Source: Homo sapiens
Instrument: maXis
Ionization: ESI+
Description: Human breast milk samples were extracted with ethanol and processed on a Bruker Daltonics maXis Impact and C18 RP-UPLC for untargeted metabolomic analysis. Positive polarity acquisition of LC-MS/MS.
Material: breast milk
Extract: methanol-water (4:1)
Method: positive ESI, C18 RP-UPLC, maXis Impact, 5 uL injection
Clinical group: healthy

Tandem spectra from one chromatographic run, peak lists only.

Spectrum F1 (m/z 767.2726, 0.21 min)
138.0560 ... 237 / 168.0664 ... 267 / 186.0757 ... 255 / 204.0864 ... 1000 / 354.1063 ... 236 / 366.1407 ... 371 / 388.1067 ... 340 / 427.0745 ... 499 / 483.1019 ... 473 / 603.1483 ... 425

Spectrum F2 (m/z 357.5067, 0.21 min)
145.0491 ... 375 / 163.0276 ... 581 / 187.0254 ... 477 / 245.0525 ... 520 / 246.0507 ... 556 / 247.0491 ... 1000 / 263.0602 ... 460 / 264.0630 ... 385 / 265.0612 ... 390 / 307.0699 ... 457

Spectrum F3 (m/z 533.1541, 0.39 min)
182.0316 ... 119 / 191.0388 ... 400 / 200.0441 ... 206 / 261.0284 ... 114 / 263.0586 ... 210 / 272.0643 ... 434 / 281.0703 ... 239 / 321.0488 ... 132 / 353.0912 ... 481 / 362.0957 ... 1000

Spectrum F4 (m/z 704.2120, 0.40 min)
145.0498 ... 34 / 163.0600 ... 122 / 325.1118 ... 50 / 353.0907 ... 45 / 362.0964 ... 250 / 363.0993 ... 21 / 365.1052 ... 1000 / 366.1087 ... 65

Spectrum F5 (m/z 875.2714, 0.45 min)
281.0707 ... 28 / 353.0921 ... 44 / 362.0966 ... 1000 / 363.0989 ... 90 / 533.1514 ... 129 / 533.6599 ... 45 / 534.1569 ... 24

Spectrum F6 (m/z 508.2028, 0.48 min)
91.0422 ... 37 / 97.0286 ... 28 / 120.0813 ... 1000 / 121.0848 ... 44 / 131.0495 ... 57 / 145.0516 ... 42 / 149.0626 ... 55 / 166.0867 ... 705 / 167.0906 ... 84 / 365.1065 ... 123

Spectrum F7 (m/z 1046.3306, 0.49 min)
163.0599 ... 91 / 325.1129 ... 50 / 343.1241 ... 47 / 362.0961 ... 1000 / 363.1022 ... 64 / 364.1007 ... 40 / 365.1076 ... 176 / 533.1559 ... 404 / 533.6558 ... 226 / 534.1530 ... 56

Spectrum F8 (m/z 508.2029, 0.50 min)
120.0812 ... 1000 / 121.0838 ... 51 / 131.0493 ... 40 / 149.0604 ... 50 / 163.0611 ... 38 / 166.0862 ... 650 / 167.0891 ... 64 / 200.0462 ... 22 / 279.0398 ... 34 / 365.1048 ... 109

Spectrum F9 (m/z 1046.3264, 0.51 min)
163.0611 ... 43 / 325.1133 ... 61 / 343.1206 ... 67 / 362.0973 ... 1000 / 363.0964 ... 102 / 365.1049 ... 216 / 533.1517 ... 414 / 533.6586 ... 242 / 534.1540 ... 67 / 535.1549 ... 30

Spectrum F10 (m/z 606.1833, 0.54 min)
264.0691 ... 144 / 272.0627 ... 220 / 273.0674 ... 240 / 281.0700 ... 194 / 353.0890 ... 590 / 362.0977 ... 1000 / 365.1044 ... 120 / 381.0699 ... 151 / 435.1283 ... 492 / 436.1194 ... 156

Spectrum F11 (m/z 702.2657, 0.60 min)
127.0383 ... 46 / 145.0492 ... 186 / 163.0600 ... 443 / 272.0677 ... 108 / 281.0689 ... 67 / 325.1134 ... 152 / 353.0901 ... 161 / 362.0962 ... 1000 / 363.1006 ... 51 / 365.1046 ... 221

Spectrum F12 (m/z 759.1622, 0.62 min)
261.0267 ... 269 / 279.0417 ... 365 / 321.0497 ... 486 / 322.0574 ... 184 / 365.1031 ... 147 / 417.0425 ... 225 / 435.0619 ... 581 / 483.1023 ... 1000 / 484.1038 ... 368 / 603.1474 ... 424

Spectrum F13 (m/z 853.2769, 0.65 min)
138.0594 ... 45 / 145.0454 ... 45 / 204.0865 ... 127 / 365.1060 ... 169 / 366.1077 ... 32 / 366.1332 ... 33 / 435.1199 ... 33 / 511.1625 ... 1000 / 512.1667 ... 206 / 513.1730 ... 53

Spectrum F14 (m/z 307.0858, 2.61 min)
120.0442 ... 286 / 124.0860 ... 1000 / 136.0395 ... 314 / 184.0091 ... 227 / 186.0311 ... 282 / 204.0439 ... 857 / 213.1137 ... 282 / 241.1088 ... 740 / 242.1098 ... 283 / 307.0897 ... 862

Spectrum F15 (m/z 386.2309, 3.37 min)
115.0856 ... 88 / 149.0102 ... 124 / 153.1286 ... 89 / 155.0905 ... 88 / 172.1084 ... 132 / 197.1033 ... 616 / 214.1298 ... 1000 / 285.2039 ... 250 / 313.2007 ... 189 / 356.2368 ... 226

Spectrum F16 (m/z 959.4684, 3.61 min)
183.1483 ... 187 / 189.0907 ... 30 / 189.1242 ... 55 / 211.1446 ... 221 / 286.1758 ... 1000 / 287.1782 ... 201 / 385.2462 ... 90 / 729.3502 ... 35 / 858.4020 ... 53 / 858.6545 ... 34

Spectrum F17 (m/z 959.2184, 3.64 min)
143.1173 ... 114 / 183.1492 ... 238 / 184.1488 ... 40 / 189.1238 ... 171 / 211.1449 ... 241 / 286.1749 ... 1000 / 287.1794 ... 183 / 385.2456 ... 97 / 614.3212 ... 43 / 858.8884 ... 103

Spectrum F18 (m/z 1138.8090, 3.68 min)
120.0766 ... 70 / 211.1443 ... 167 / 286.1768 ... 1000 / 287.1765 ... 126 / 385.2419 ... 70 / 476.7121 ... 67 / 691.3094 ... 63 / 1009.7435 ... 80 / 1042.7688 ... 67 / 1067.5122 ... 67

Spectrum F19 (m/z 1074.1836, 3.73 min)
183.1490 ... 231 / 189.1228 ... 58 / 211.1441 ... 198 / 286.1763 ... 1000 / 287.1777 ... 255 / 385.2429 ... 66 / 940.4429 ... 69 / 978.7852 ... 41 / 979.1295 ... 68 / 979.7911 ... 55

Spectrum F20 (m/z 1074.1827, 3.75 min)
183.1505 ... 197 / 211.1441 ... 293 / 233.0828 ... 44 / 286.1746 ... 1000 / 287.1772 ... 135 / 401.2380 ... 50 / 577.2022 ... 50 / 902.4077 ... 46 / 979.1206 ... 80 / 979.4796 ... 74

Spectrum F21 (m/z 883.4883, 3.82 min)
169.1340 ... 1000 / 197.1285 ... 831 / 205.1194 ... 883 / 252.1100 ... 838 / 280.1650 ... 877 / 426.2389 ... 769 / 589.3225 ... 787 / 729.3973 ... 811 / 804.4419 ... 825 / 862.4782 ... 942

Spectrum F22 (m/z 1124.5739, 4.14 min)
199.1812 ... 946 / 227.1734 ... 680 / 243.1110 ... 842 / 426.2324 ... 737 / 598.3292 ... 702 / 711.4017 ... 931 / 785.4437 ... 1000 / 862.4731 ... 772 / 1120.9619 ... 745 / 1121.2952 ... 683

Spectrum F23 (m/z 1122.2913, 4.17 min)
197.1288 ... 734 / 199.1794 ... 726 / 227.1770 ... 718 / 243.1074 ... 744 / 298.1767 ... 848 / 572.3256 ... 750 / 785.4474 ... 1000 / 862.4849 ... 983 / 1109.1055 ... 702 / 1120.6222 ... 854

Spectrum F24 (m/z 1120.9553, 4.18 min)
227.1767 ... 594 / 298.1764 ... 680 / 341.2195 ... 879 / 426.2337 ... 572 / 572.3249 ... 614 / 598.3197 ... 916 / 711.4070 ... 737 / 785.4463 ... 563 / 862.4749 ... 1000 / 896.4937 ... 723

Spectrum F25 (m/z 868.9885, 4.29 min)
183.1476 ... 636 / 199.1804 ... 664 / 205.1178 ... 658 / 211.1441 ... 569 / 227.1757 ... 1000 / 230.1135 ... 487 / 280.1649 ... 726 / 448.2309 ... 565 / 729.3978 ... 551 / 862.4836 ... 527

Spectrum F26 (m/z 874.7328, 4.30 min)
110.0726 ... 177 / 183.1501 ... 317 / 199.1814 ... 1000 / 205.1187 ... 198 / 227.1767 ... 956 / 230.1148 ... 216 / 280.1631 ... 203 / 282.1785 ... 215 / 485.2348 ... 242 / 572.8323 ... 203

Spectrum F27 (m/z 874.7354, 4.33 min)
101.0746 ... 163 / 183.1507 ... 247 / 199.1806 ... 523 / 211.1416 ... 141 / 227.1732 ... 1000 / 243.1049 ... 181 / 243.1340 ... 152 / 280.1638 ... 162 / 666.3665 ... 144 / 711.4080 ... 151

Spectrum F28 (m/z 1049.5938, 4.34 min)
169.1324 ... 653 / 197.1276 ... 497 / 205.1182 ... 526 / 280.1654 ... 707 / 426.2359 ... 1000 / 572.3287 ... 674 / 572.8287 ... 592 / 729.4064 ... 581 / 784.9458 ... 584 / 862.4828 ... 721

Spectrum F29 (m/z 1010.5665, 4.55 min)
169.1331 ... 705 / 197.1286 ... 888 / 205.1201 ... 748 / 280.1678 ... 810 / 325.1879 ... 1000 / 396.2236 ... 874 / 426.2364 ... 724 / 572.3273 ... 818 / 622.3929 ... 801 / 862.4733 ... 843

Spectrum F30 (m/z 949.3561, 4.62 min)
183.1488 ... 1000 / 185.1669 ... 426 / 205.1212 ... 377 / 211.1434 ... 334 / 213.1590 ... 549 / 226.1206 ... 417 / 310.2137 ... 518 / 354.1784 ... 579 / 453.2444 ... 409 / 552.3155 ... 359

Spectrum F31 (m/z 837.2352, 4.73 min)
120.0824 ... 381 / 136.0739 ... 283 / 183.1492 ... 367 / 211.1444 ... 428 / 217.1361 ... 312 / 226.1175 ... 1000 / 227.1021 ... 259 / 268.1655 ... 325 / 282.1817 ... 261 / 340.1659 ... 368

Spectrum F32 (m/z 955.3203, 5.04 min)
183.1497 ... 676 / 211.1432 ... 446 / 226.1186 ... 1000 / 226.1543 ... 241 / 244.1284 ... 249 / 323.1712 ... 269 / 327.1660 ... 284 / 436.2552 ... 302 / 511.2889 ... 329 / 624.3685 ... 329

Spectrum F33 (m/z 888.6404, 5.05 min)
110.0723 ... 208 / 115.0858 ... 171 / 136.0757 ... 183 / 183.1495 ... 375 / 198.1252 ... 180 / 211.1431 ... 342 / 226.1186 ... 1000 / 227.1160 ... 188 / 323.1717 ... 290 / 340.1573 ... 197

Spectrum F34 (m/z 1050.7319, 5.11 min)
183.1497 ... 547 / 198.1232 ... 295 / 211.1447 ... 339 / 226.1181 ... 1000 / 323.1704 ... 297 / 354.1717 ... 277 / 436.2532 ... 421 / 440.2482 ... 271 / 598.2990 ... 411 / 624.3687 ... 376

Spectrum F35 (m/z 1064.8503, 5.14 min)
183.1493 ... 433 / 197.1299 ... 203 / 198.1262 ... 234 / 211.1443 ... 529 / 226.1192 ... 1000 / 323.1718 ... 421 / 327.1639 ... 232 / 436.2547 ... 358 / 511.2905 ... 206 / 598.3018 ... 241

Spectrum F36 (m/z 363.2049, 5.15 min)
179.0219 ... 20 / 183.0680 ... 107 / 201.0791 ... 126 / 204.9308 ... 25 / 219.0904 ... 324 / 237.1003 ... 1000 / 238.1037 ... 69 / 255.1093 ... 127 / 256.1179 ... 27

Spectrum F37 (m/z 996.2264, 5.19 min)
183.1483 ... 692 / 198.1242 ... 322 / 211.1444 ... 438 / 226.1186 ... 1000 / 268.1296 ... 509 / 286.1432 ... 398 / 323.1729 ... 294 / 354.1765 ... 367 / 399.2207 ... 304 / 511.2861 ... 297

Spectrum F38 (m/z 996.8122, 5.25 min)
169.1350 ... 279 / 183.1500 ... 732 / 197.1297 ... 309 / 198.1250 ... 254 / 211.1453 ... 545 / 226.1205 ... 1000 / 268.1295 ... 327 / 323.1711 ... 344 / 327.1718 ... 253 / 624.3708 ... 323

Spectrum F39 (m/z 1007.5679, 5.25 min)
169.1334 ... 216 / 183.1483 ... 636 / 198.1243 ... 196 / 211.1426 ... 217 / 226.1181 ... 1000 / 268.1641 ... 219 / 396.2279 ... 225 / 436.2591 ... 295 / 453.2436 ... 222 / 624.3750 ... 207

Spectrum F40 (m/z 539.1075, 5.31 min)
252.9648 ... 76 / 266.9578 ... 78 / 289.9168 ... 77 / 289.9551 ... 79 / 290.9283 ... 83 / 312.9175 ... 80 / 380.0717 ... 83 / 423.0798 ... 79 / 481.1007 ... 88 / 539.1096 ... 1000

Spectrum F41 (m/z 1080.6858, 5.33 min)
183.1489 ... 358 / 198.1228 ... 222 / 211.1429 ... 504 / 226.1172 ... 1000 / 323.1726 ... 269 / 354.1773 ... 287 / 410.2390 ... 208 / 436.2576 ... 211 / 552.3240 ... 254 / 624.3698 ... 271

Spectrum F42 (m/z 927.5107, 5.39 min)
110.0748 ... 292 / 183.1461 ... 202 / 198.1286 ... 186 / 205.1153 ... 183 / 211.1484 ... 300 / 226.1190 ... 1000 / 245.1315 ... 199 / 327.1628 ... 162 / 354.1803 ... 178 / 624.3769 ... 186

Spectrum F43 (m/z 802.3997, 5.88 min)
181.0658 ... 62 / 220.0379 ... 200 / 251.0611 ... 61 / 337.2737 ... 1000 / 338.2732 ... 110 / 432.2663 ... 58 / 489.5109 ... 59 / 505.8034 ... 61 / 556.3000 ... 116 / 723.0210 ... 59

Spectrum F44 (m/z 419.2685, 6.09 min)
211.1000 ... 130 / 229.1115 ... 224 / 230.1151 ... 33 / 247.1208 ... 642 / 248.1275 ... 51 / 265.1319 ... 1000 / 266.1362 ... 146 / 283.1430 ... 156 / 401.2613 ... 26 / 419.2672 ... 44

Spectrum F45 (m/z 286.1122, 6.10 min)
116.9623 ... 45 / 128.9851 ... 56 / 211.0969 ... 188 / 229.1106 ... 280 / 243.0842 ... 43 / 247.1212 ... 844 / 248.1291 ... 65 / 265.1308 ... 1000 / 266.1340 ... 132 / 283.1425 ... 84

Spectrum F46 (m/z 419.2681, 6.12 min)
211.0998 ... 119 / 229.1116 ... 200 / 247.1213 ... 642 / 248.1253 ... 56 / 265.1324 ... 1000 / 266.1353 ... 103 / 283.1417 ... 148 / 284.1446 ... 35 / 419.2690 ... 39

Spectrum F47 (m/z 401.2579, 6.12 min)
211.0988 ... 114 / 229.1116 ... 151 / 247.0833 ... 22 / 247.1217 ... 501 / 248.1245 ... 63 / 249.1546 ... 65 / 265.1325 ... 1000 / 266.1392 ... 56 / 283.1420 ... 99

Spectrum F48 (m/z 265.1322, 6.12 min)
142.0479 ... 20 / 153.0144 ... 22 / 161.0098 ... 25 / 211.0983 ... 184 / 212.1004 ... 53 / 229.1098 ... 391 / 230.1102 ... 25 / 247.1226 ... 477 / 248.1233 ... 37 / 265.1318 ... 1000

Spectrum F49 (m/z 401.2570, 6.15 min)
151.9755 ... 39 / 211.1000 ... 221 / 229.1158 ... 108 / 230.1160 ... 59 / 247.1237 ... 624 / 248.1248 ... 50 / 249.1546 ... 117 / 265.1321 ... 1000 / 266.1359 ... 54 / 283.1388 ... 51

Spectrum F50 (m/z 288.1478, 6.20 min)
98.9896 ... 64 / 153.0210 ... 78 / 211.0983 ... 135 / 227.0691 ... 66 / 229.1077 ... 176 / 229.1457 ... 69 / 247.1214 ... 1000 / 248.1277 ... 146 / 265.1329 ... 927 / 266.1330 ... 266

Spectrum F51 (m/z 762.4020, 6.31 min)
122.0610 ... 97 / 152.0690 ... 78 / 184.0695 ... 287 / 220.0346 ... 237 / 276.0574 ... 74 / 361.0820 ... 78 / 516.3087 ... 1000 / 517.3127 ... 367 / 546.3223 ... 167 / 688.2584 ... 75

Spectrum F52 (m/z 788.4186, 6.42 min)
152.0689 ... 123 / 184.0738 ... 478 / 275.1546 ... 154 / 511.3253 ... 289 / 512.3315 ... 256 / 542.3240 ... 1000 / 543.3267 ... 311 / 544.3435 ... 122 / 603.5324 ... 166 / 605.5421 ... 174

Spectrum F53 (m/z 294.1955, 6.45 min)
95.0868 ... 217 / 112.0266 ... 91 / 131.0016 ... 298 / 149.0134 ... 378 / 167.0222 ... 584 / 223.0498 ... 123 / 239.1334 ... 268 / 257.1412 ... 362 / 275.1534 ... 1000 / 276.1522 ... 93

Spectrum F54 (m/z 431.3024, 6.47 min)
131.0005 ... 520 / 149.0120 ... 447 / 167.0222 ... 614 / 203.1097 ... 335 / 223.0481 ... 1000 / 275.1550 ... 839 / 293.1641 ... 529 / 294.1940 ... 353 / 331.1807 ... 596 / 349.1898 ... 653

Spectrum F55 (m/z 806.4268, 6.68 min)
152.0708 ... 259 / 188.0947 ... 72 / 220.0396 ... 165 / 341.3030 ... 1000 / 342.3051 ... 251 / 542.3241 ... 205 / 560.3350 ... 882 / 561.3353 ... 259 / 590.3535 ... 96 / 771.4006 ... 87

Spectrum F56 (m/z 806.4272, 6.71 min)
152.0694 ... 124 / 188.0926 ... 109 / 220.0363 ... 200 / 341.3023 ... 962 / 342.3121 ... 329 / 482.3295 ... 135 / 542.3227 ... 221 / 560.3336 ... 1000 / 561.3402 ... 391 / 590.3435 ... 228

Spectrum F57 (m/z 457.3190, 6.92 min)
239.1324 ... 126 / 257.1424 ... 185 / 258.1440 ... 39 / 275.1526 ... 1000 / 276.1562 ... 151 / 277.1843 ... 40 / 293.1629 ... 438 / 294.1668 ... 59 / 311.1734 ... 60

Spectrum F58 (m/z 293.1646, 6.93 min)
110.9764 ... 25 / 146.9951 ... 27 / 239.1320 ... 240 / 240.1357 ... 28 / 257.1428 ... 302 / 258.1462 ... 66 / 275.1527 ... 1000 / 276.1567 ... 122 / 277.1492 ... 53 / 293.1626 ... 357

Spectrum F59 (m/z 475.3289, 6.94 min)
239.1327 ... 136 / 240.1357 ... 20 / 257.1425 ... 209 / 258.1434 ... 36 / 275.1526 ... 1000 / 276.1562 ... 128 / 277.1524 ... 23 / 293.1635 ... 412 / 294.1686 ... 59 / 311.1718 ... 52

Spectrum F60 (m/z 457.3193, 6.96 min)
239.1310 ... 167 / 257.1419 ... 192 / 258.1471 ... 27 / 275.1527 ... 1000 / 276.1556 ... 108 / 277.1584 ... 23 / 277.1868 ... 55 / 293.1632 ... 466 / 294.1660 ... 65 / 311.1750 ... 51

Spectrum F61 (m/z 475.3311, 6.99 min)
239.1320 ... 102 / 257.1429 ... 176 / 275.1522 ... 1000 / 276.1578 ... 123 / 293.1623 ... 429 / 294.1652 ... 56 / 311.1747 ... 76 / 353.1974 ... 32 / 457.3152 ... 28

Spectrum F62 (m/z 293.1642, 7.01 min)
107.0518 ... 24 / 175.0014 ... 26 / 239.1312 ... 186 / 240.1349 ... 42 / 257.1399 ... 251 / 258.1425 ... 47 / 275.1531 ... 1000 / 275.2398 ... 27 / 276.1570 ... 87 / 293.1622 ... 451

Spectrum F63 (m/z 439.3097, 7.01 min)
239.1304 ... 77 / 257.1423 ... 183 / 258.1396 ... 32 / 266.2791 ... 30 / 273.1340 ... 32 / 275.1530 ... 1000 / 276.1599 ... 90 / 277.1540 ... 36 / 293.1651 ... 332 / 294.1679 ... 109

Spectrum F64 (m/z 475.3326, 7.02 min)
239.1330 ... 161 / 240.1426 ... 42 / 257.1433 ... 246 / 258.1444 ... 45 / 275.1533 ... 1000 / 276.1591 ... 128 / 293.1630 ... 465 / 294.1677 ... 39 / 309.1336 ... 36 / 457.3190 ... 24

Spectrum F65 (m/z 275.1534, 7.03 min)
189.0407 ... 18 / 195.0656 ... 24 / 215.0179 ... 18 / 239.1315 ... 284 / 240.1375 ... 20 / 240.2684 ... 18 / 257.1415 ... 273 / 257.2269 ... 18 / 258.1430 ... 28 / 275.1524 ... 1000

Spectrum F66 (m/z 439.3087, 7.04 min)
146.9962 ... 21 / 201.1782 ... 28 / 239.1311 ... 164 / 239.1693 ... 28 / 257.1417 ... 223 / 275.1516 ... 1000 / 276.1562 ... 92 / 293.1633 ... 396 / 294.1641 ... 67 / 311.1775 ... 36

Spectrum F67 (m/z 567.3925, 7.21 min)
265.1456 ... 151 / 267.1645 ... 123 / 283.1596 ... 255 / 285.1723 ... 159 / 301.1688 ... 416 / 303.1830 ... 1000 / 304.1888 ... 127 / 341.2042 ... 142 / 359.2139 ... 126 / 567.3912 ... 229

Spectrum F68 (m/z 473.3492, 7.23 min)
149.0108 ... 255 / 167.0229 ... 254 / 217.1281 ... 549 / 223.0493 ... 742 / 285.1748 ... 260 / 303.1851 ... 1000 / 322.2253 ... 526 / 322.7253 ... 302 / 359.2105 ... 508 / 377.2213 ... 511

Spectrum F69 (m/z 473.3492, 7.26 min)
149.0127 ... 218 / 167.0188 ... 228 / 217.1271 ... 421 / 223.0500 ... 560 / 285.1731 ... 235 / 303.1843 ... 1000 / 322.2255 ... 228 / 359.2149 ... 312 / 377.2222 ... 322 / 473.3492 ... 203

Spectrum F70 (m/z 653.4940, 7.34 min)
121.1035 ... 91 / 194.1147 ... 95 / 303.1887 ... 71 / 325.2379 ... 1000 / 326.2426 ... 100 / 333.1787 ... 76 / 335.1959 ... 71 / 351.2470 ... 996 / 352.2516 ... 122 / 371.1856 ... 81

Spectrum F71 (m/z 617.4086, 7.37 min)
315.1659 ... 1000 / 316.1626 ... 153 / 317.1623 ... 88 / 321.8286 ... 76 / 325.2473 ... 77 / 333.1700 ... 346 / 334.1763 ... 164 / 357.2387 ... 161 / 412.1854 ... 93 / 540.0018 ... 136

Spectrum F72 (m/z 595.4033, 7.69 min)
301.1989 ... 27 / 317.1791 ... 818 / 318.1826 ... 162 / 335.1892 ... 1000 / 336.1924 ... 195

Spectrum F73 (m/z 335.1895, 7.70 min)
128.9825 ... 284 / 140.9837 ... 380 / 143.0021 ... 213 / 153.9889 ... 196 / 169.0111 ... 198 / 174.9887 ... 260 / 189.0043 ... 292 / 317.1802 ... 1000 / 333.1552 ... 201 / 335.1872 ... 838

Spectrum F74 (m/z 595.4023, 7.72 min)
301.1978 ... 21 / 317.1785 ... 766 / 318.1813 ... 134 / 335.1894 ... 1000 / 336.1924 ... 242 / 337.1936 ... 29 / 353.2028 ... 21

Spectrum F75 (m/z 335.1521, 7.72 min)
131.0024 ... 339 / 140.9854 ... 204 / 157.0157 ... 141 / 166.9989 ... 139 / 170.9903 ... 152 / 174.9918 ... 190 / 185.0133 ... 196 / 317.1791 ... 1000 / 318.1821 ... 171 / 333.1530 ... 242

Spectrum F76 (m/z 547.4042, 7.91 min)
293.1796 ... 228 / 294.1812 ... 47 / 311.1895 ... 1000 / 312.1935 ... 197 / 313.1927 ... 40 / 313.2240 ... 31 / 329.1995 ... 956 / 330.2038 ... 189 / 331.2120 ... 27

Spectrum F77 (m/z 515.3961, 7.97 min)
167.0217 ... 385 / 223.0490 ... 986 / 231.1419 ... 668 / 295.1931 ... 276 / 313.2076 ... 576 / 331.2174 ... 1000 / 350.2576 ... 853 / 350.7604 ... 300 / 387.2421 ... 663 / 405.2521 ... 334

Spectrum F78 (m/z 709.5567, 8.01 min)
343.1888 ... 31 / 353.2663 ... 1000 / 354.2691 ... 138 / 379.2817 ... 784 / 380.2855 ... 138

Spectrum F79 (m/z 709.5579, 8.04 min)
343.1996 ... 55 / 346.2181 ... 22 / 349.2341 ... 20 / 353.2664 ... 1000 / 354.2675 ... 117 / 361.2021 ... 32 / 379.2822 ... 771 / 380.2844 ... 136 / 381.2878 ... 52

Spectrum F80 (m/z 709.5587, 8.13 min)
337.1702 ... 43 / 353.2676 ... 419 / 354.2705 ... 41 / 379.2816 ... 1000 / 380.2852 ... 190 / 381.2918 ... 31

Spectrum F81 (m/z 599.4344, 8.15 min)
319.1946 ... 180 / 320.1929 ... 47 / 337.2051 ... 1000 / 338.2078 ... 242 / 339.2315 ... 24 / 355.2159 ... 158 / 356.2173 ... 59

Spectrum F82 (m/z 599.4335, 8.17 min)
319.1936 ... 230 / 320.1959 ... 47 / 321.2306 ... 31 / 337.2050 ... 1000 / 338.2083 ... 182 / 339.2090 ... 20 / 355.2153 ... 156 / 356.2234 ... 55

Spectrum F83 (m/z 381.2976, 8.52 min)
130.9997 ... 382 / 170.9953 ... 629 / 174.9901 ... 824 / 181.0486 ... 326 / 185.0097 ... 765 / 187.0055 ... 412 / 189.0064 ... 1000 / 199.0266 ... 685 / 203.0193 ... 670 / 205.0161 ... 316

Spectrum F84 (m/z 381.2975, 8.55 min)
131.0000 ... 442 / 153.0197 ... 385 / 167.0337 ... 348 / 170.9961 ... 580 / 174.9909 ... 791 / 181.0506 ... 264 / 185.0111 ... 849 / 189.0064 ... 1000 / 199.0262 ... 475 / 203.0209 ... 717

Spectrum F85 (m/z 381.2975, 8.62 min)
130.9987 ... 329 / 140.9862 ... 262 / 156.9798 ... 275 / 167.0368 ... 336 / 170.9952 ... 602 / 174.9907 ... 432 / 185.0121 ... 584 / 189.0073 ... 1000 / 191.0025 ... 417 / 381.2968 ... 729

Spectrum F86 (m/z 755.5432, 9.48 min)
115.0766 ... 52 / 175.1380 ... 80 / 184.0737 ... 1000 / 361.2841 ... 57 / 363.2878 ... 132 / 365.3071 ... 72 / 392.2885 ... 60 / 505.3384 ... 64 / 563.3795 ... 50 / 621.4238 ... 52

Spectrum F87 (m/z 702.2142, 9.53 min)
184.0736 ... 737 / 223.0625 ... 504 / 225.0437 ... 240 / 285.0092 ... 440 / 299.0632 ... 447 / 341.0214 ... 213 / 355.0689 ... 1000 / 356.0712 ... 489 / 359.0286 ... 512 / 372.1013 ... 188

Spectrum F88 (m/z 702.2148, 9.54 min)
184.0751 ... 431 / 223.0646 ... 509 / 225.0420 ... 429 / 285.0116 ... 304 / 299.0620 ... 1000 / 355.0709 ... 990 / 356.0700 ... 288 / 359.0297 ... 470 / 360.0302 ... 281 / 429.0881 ... 284

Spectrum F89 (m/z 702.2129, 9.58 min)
184.0736 ... 774 / 223.0635 ... 437 / 285.0142 ... 339 / 299.0620 ... 754 / 355.0686 ... 1000 / 356.0704 ... 271 / 359.0294 ... 676 / 360.0345 ... 202 / 372.1054 ... 208 / 429.0910 ... 245

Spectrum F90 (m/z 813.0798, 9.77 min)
117.0892 ... 152 / 184.0727 ... 1000 / 233.1765 ... 131 / 445.2766 ... 109 / 447.2944 ... 101 / 563.3747 ... 178 / 621.4198 ... 248 / 679.4541 ... 138 / 680.4631 ... 105 / 737.5030 ... 227

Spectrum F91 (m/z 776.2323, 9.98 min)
223.0627 ... 243 / 225.0426 ... 240 / 285.0095 ... 266 / 299.0618 ... 999 / 300.0630 ... 215 / 355.0723 ... 1000 / 356.0690 ... 261 / 357.0648 ... 223 / 359.0270 ... 528 / 429.0878 ... 292

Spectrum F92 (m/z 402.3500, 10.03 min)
109.0588 ... 75 / 136.0515 ... 433 / 137.0600 ... 1000 / 138.0651 ... 335 / 163.0725 ... 144 / 177.0901 ... 993 / 178.0910 ... 165 / 191.1102 ... 86 / 400.3526 ... 109 / 402.3519 ... 444
